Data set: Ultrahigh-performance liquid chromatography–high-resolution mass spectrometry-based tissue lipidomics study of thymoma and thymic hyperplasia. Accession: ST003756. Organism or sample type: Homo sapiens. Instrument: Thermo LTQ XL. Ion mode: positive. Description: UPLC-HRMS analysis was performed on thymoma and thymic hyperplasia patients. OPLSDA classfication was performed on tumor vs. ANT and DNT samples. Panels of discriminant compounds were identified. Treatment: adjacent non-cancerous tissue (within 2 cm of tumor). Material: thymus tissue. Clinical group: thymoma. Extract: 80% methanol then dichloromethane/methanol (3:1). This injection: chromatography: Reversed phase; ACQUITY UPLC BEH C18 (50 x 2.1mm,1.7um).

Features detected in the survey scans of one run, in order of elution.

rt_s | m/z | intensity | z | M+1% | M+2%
829 | 118.122 | 3.7e3 | - | - | -
830 | 614.570 | 6.6e4 | 1 | 24 | 6
830 | 530.345 | 2.1e4 | - | - | -
830 | 591.493 | 1.3e4 | 1 | 34 | -
830 | 1160.001 | 5.5e3 | 1 | 94 | 35
832 | 586.539 | 3.4e4 | 1 | 32 | 6
832 | 374.361 | 5.8e3 | - | - | -
832 | 750.623 | 4.8e3 | - | - | -
833 | 639.475 | 3.7e3 | - | - | -
834 | 330.336 | 3.2e4 | - | - | -
834 | 531.348 | 6.3e3 | - | - | -
835 | 662.570 | 6.1e4 | 1 | 31 | 8
835 | 650.641 | 7.8e3 | 1 | 48 | -
835 | 1186.013 | 5.9e3 | 1 | 103 | -
835 | 599.577 | 4.5e3 | - | - | -
835 | 431.382 | 3.5e3 | - | - | -
835 | 667.523 | 3.4e3 | - | - | -
835 | 1181.057 | 3.4e3 | 1 | 85 | -
835 | 714.600 | 3.3e3 | - | - | -
836 | 774.635 | 5.0e4 | 1 | 43 | 12
836 | 690.600 | 2.6e4 | 1 | 38 | 10
836 | 782.602 | 8.2e3 | 1 | 49 | -
836 | 763.600 | 4.5e3 | - | - | -
836 | 402.392 | 4.3e3 | - | - | -
836 | 284.331 | 3.8e3 | - | - | -
837 | 358.367 | 3.8e4 | 1 | 16 | -
837 | 764.636 | 1.0e4 | 1 | 49 | -
837 | 824.649 | 7.0e3 | 1 | 52 | -
837 | 608.595 | 3.7e3 | - | - | -
838 | 617.509 | 2.6e4 | 1 | 34 | -
838 | 792.668 | 1.3e4 | - | - | -
838 | 740.617 | 5.3e3 | - | - | -
838 | 665.490 | 4.4e3 | - | - | -
839 | 762.597 | 8.7e3 | - | - | -
839 | 196.829 | 8.3e3 | - | - | -
839 | 633.483 | 7.9e3 | 1 | 38 | -
839 | 791.656 | 5.6e3 | - | - | -
839 | 331.339 | 5.5e3 | - | - | -
840 | 818.683 | 1.7e4 | 1 | 48 | -
840 | 794.840 | 3.8e3 | - | - | -
841 | 876.680 | 1.5e4 | 1 | 52 | -
841 | 766.630 | 3.8e3 | - | - | -
841 | 603.531 | 3.5e3 | - | - | -
842 | 643.525 | 3.8e4 | 1 | 34 | -
842 | 659.498 | 1.1e4 | 1 | 33 | -
843 | 634.611 | 1.9e4 | 1 | 52 | -
843 | 790.651 | 9.9e3 | - | - | -
843 | 691.506 | 3.5e3 | - | - | -
844 | 430.407 | 1.5e4 | - | - | -
845 | 730.572 | 4.8e3 | - | - | -
845 | 413.265 | 3.8e3 | - | - | -
846 | 976.814 | 8.4e3 | - | - | -
846 | 826.665 | 8.1e3 | 1 | 53 | -
846 | 464.371 | 5.3e3 | - | - | -
846 | 552.569 | 4.7e3 | - | - | -
846 | 1134.783 | 4.0e3 | - | - | -
848 | 922.767 | 6.7e3 | - | - | -
849 | 948.783 | 1.6e4 | 1 | 63 | -
849 | 388.341 | 4.5e3 | - | - | -
849 | 724.605 | 3.8e3 | 1 | 52 | -
850 | 623.643 | 3.0e4 | 1 | 36 | -
850 | 516.424 | 2.3e4 | - | - | -
851 | 1108.767 | 1.4e4 | 1 | 57 | 31
851 | 975.802 | 6.4e3 | - | - | -
851 | 198.704 | 4.6e3 | - | - | -
852 | 488.392 | 9.1e3 | - | - | -
852 | 800.650 | 8.5e3 | 1 | 46 | -
852 | 1125.794 | 4.3e3 | - | - | -
852 | 686.553 | 4.1e3 | - | - | -
853 | 664.586 | 3.9e4 | 1 | 34 | -
853 | 692.616 | 2.1e4 | 1 | 41 | -
853 | 517.427 | 6.0e3 | - | - | -
854 | 852.680 | 1.2e4 | 1 | 54 | 18
854 | 416.372 | 5.3e3 | - | - | -
854 | 844.699 | 3.5e3 | - | - | -
855 | 630.616 | 5.6e3 | - | - | -
856 | 716.637 | 2.2e4 | 1 | 45 | 11
856 | 813.626 | 7.8e3 | 1 | 66 | -
856 | 813.742 | 6.8e3 | 1 | 57 | -
856 | 738.621 | 6.1e3 | - | - | -
856 | 820.662 | 4.9e3 | - | - | -
856 | 850.710 | 4.5e3 | 1 | 58 | -
856 | 693.561 | 3.9e3 | - | - | -
856 | 813.800 | 3.7e3 | - | - | -
856 | 954.774 | 3.3e3 | - | - | -
857 | 688.606 | 1.7e4 | 1 | 52 | -
857 | 951.632 | 5.2e3 | - | - | -
858 | 883.644 | 1.7e4 | 1 | 60 | -
858 | 814.663 | 9.6e3 | - | - | -
858 | 203.423 | 5.5e3 | - | - | -
858 | 849.698 | 4.3e3 | - | - | -
858 | 429.359 | 4.1e3 | - | - | -
859 | 835.663 | 3.2e4 | 1 | 53 | 12
859 | 972.731 | 2.0e4 | 1 | 62 | 22
859 | 732.587 | 7.3e3 | 1 | 43 | -
859 | 700.260 | 5.4e3 | - | - | -
859 | 810.678 | 4.1e3 | - | - | -
859 | 649.619 | 3.7e3 | - | - | -
860 | 816.644 | 3.0e4 | - | - | -
860 | 842.659 | 4.8e3 | - | - | -
860 | 825.662 | 4.1e3 | - | - | -
861 | 790.629 | 4.7e4 | 1 | 37 | 11
861 | 787.617 | 1.5e4 | - | - | -
861 | 848.694 | 5.7e3 | - | - | -
861 | 198.705 | 5.7e3 | - | - | -
861 | 782.648 | 5.1e3 | - | - | -
862 | 198.707 | 7.0e3 | - | - | -
862 | 825.619 | 4.2e3 | - | - | -
862 | 618.290 | 3.7e3 | - | - | -
862 | 739.625 | 3.6e3 | - | - | -
862 | 915.483 | 3.6e3 | - | - | -
863 | 594.580 | 6.9e4 | 1 | 32 | -
863 | 632.632 | 4.1e4 | 1 | 43 | 9
863 | 788.697 | 1.6e4 | 1 | 36 | -
863 | 817.647 | 1.5e4 | 1 | 30 | -
863 | 639.638 | 1.4e4 | 1 | 43 | -
863 | 196.919 | 8.0e3 | - | - | -
863 | 925.615 | 5.7e3 | 1 | 64 | -
863 | 629.552 | 5.1e3 | - | - | -
863 | 990.793 | 3.6e3 | - | - | -
863 | 197.170 | 3.6e3 | - | - | -
864 | 809.648 | 5.1e4 | 1 | 48 | 12
864 | 839.697 | 4.6e4 | 1 | 47 | 14
864 | 946.716 | 3.6e4 | 1 | 52 | 16
864 | 857.628 | 2.4e4 | 1 | 40 | 12
864 | 691.668 | 1.9e4 | 1 | 50 | -
864 | 494.563 | 1.0e4 | - | - | -
864 | 675.637 | 7.2e3 | - | - | -
864 | 198.711 | 7.2e3 | - | - | -
864 | 799.643 | 4.8e3 | 2 | 99 | -
864 | 886.581 | 4.3e3 | - | - | -
864 | 966.075 | 3.6e3 | - | - | -
865 | 787.707 | 3.5e4 | 1 | 49 | 16
865 | 787.634 | 2.9e4 | 1 | 50 | -
865 | 787.606 | 8.7e3 | 1 | 81 | -
865 | 787.762 | 7.0e3 | - | - | -
865 | 787.589 | 5.9e3 | - | - | -
865 | 944.751 | 5.4e3 | - | - | -
865 | 338.341 | 4.9e3 | - | - | -
865 | 429.369 | 4.4e3 | - | - | -
865 | 628.598 | 4.1e3 | - | - | -
865 | 198.714 | 3.9e3 | - | - | -
866 | 787.746 | 9.4e3 | - | - | -
866 | 814.652 | 5.5e3 | - | - | -
866 | 425.361 | 4.8e3 | - | - | -
866 | 813.616 | 4.7e3 | - | - | -
866 | 970.766 | 4.6e3 | - | - | -
866 | 918.737 | 4.0e3 | 1 | 85 | -
866 | 834.679 | 3.6e3 | - | - | -
866 | 300.201 | 3.5e3 | - | - | -
866 | 843.663 | 3.4e3 | - | - | -
867 | 665.653 | 2.6e4 | 1 | 38 | -
867 | 158.081 | 7.2e3 | - | - | -
867 | 470.418 | 7.0e3 | - | - | -
867 | 654.564 | 6.8e3 | 1 | 41 | -
867 | 736.605 | 4.1e3 | - | - | -
867 | 665.589 | 3.4e3 | - | - | -
867 | 781.634 | 3.3e3 | - | - | -
868 | 752.637 | 9.3e3 | - | - | -
868 | 632.606 | 8.0e3 | - | - | -
868 | 602.582 | 5.1e3 | - | - | -
868 | 614.596 | 5.0e3 | - | - | -
868 | 846.678 | 3.4e3 | - | - | -
869 | 123.055 | 6.5e4 | - | - | -
869 | 544.455 | 2.2e4 | 1 | 32 | -
869 | 780.668 | 9.3e3 | - | - | -
869 | 808.663 | 4.7e3 | - | - | -
869 | 659.522 | 4.1e3 | - | - | -
869 | 658.523 | 3.9e3 | - | - | -
870 | 972.783 | 7.1e3 | - | - | -
870 | 988.778 | 3.9e3 | - | - | -
870 | 962.761 | 3.6e3 | 1 | 93 | -
870 | 495.567 | 3.6e3 | - | - | -
871 | 698.253 | 6.1e4 | 1 | 53 | 30
871 | 781.672 | 7.9e3 | - | - | -
871 | 658.622 | 6.9e3 | 1 | 56 | -
871 | 1069.850 | 5.8e3 | 1 | 51 | -
871 | 753.640 | 5.7e3 | - | - | -
871 | 634.622 | 5.2e3 | - | - | -
871 | 573.489 | 5.2e3 | - | - | -
871 | 874.709 | 4.0e3 | - | - | -
872 | 794.839 | 4.4e3 | - | - | -
873 | 956.788 | 2.4e4 | 1 | 51 | -
873 | 626.569 | 5.1e3 | 1 | 52 | -
873 | 777.779 | 3.8e3 | - | - | -
874 | 810.679 | 1.9e4 | 1 | 46 | 15
874 | 708.610 | 1.6e4 | 1 | 40 | -
874 | 806.683 | 8.8e3 | 1 | 55 | -
874 | 800.612 | 6.1e3 | 1 | 53 | -
875 | 827.696 | 2.3e4 | - | - | -
875 | 774.598 | 1.9e4 | 1 | 42 | -
875 | 680.579 | 1.2e4 | 1 | 47 | -
875 | 973.786 | 4.9e3 | - | - | -
875 | 990.793 | 4.3e3 | - | - | -
876 | 661.641 | 1.4e4 | - | - | -
876 | 954.772 | 1.1e4 | 1 | 71 | -
876 | 734.626 | 8.3e3 | 1 | 64 | -
876 | 706.595 | 7.8e3 | 1 | 43 | -
876 | 778.652 | 7.7e3 | 1 | 68 | -
876 | 718.595 | 7.5e3 | - | - | -
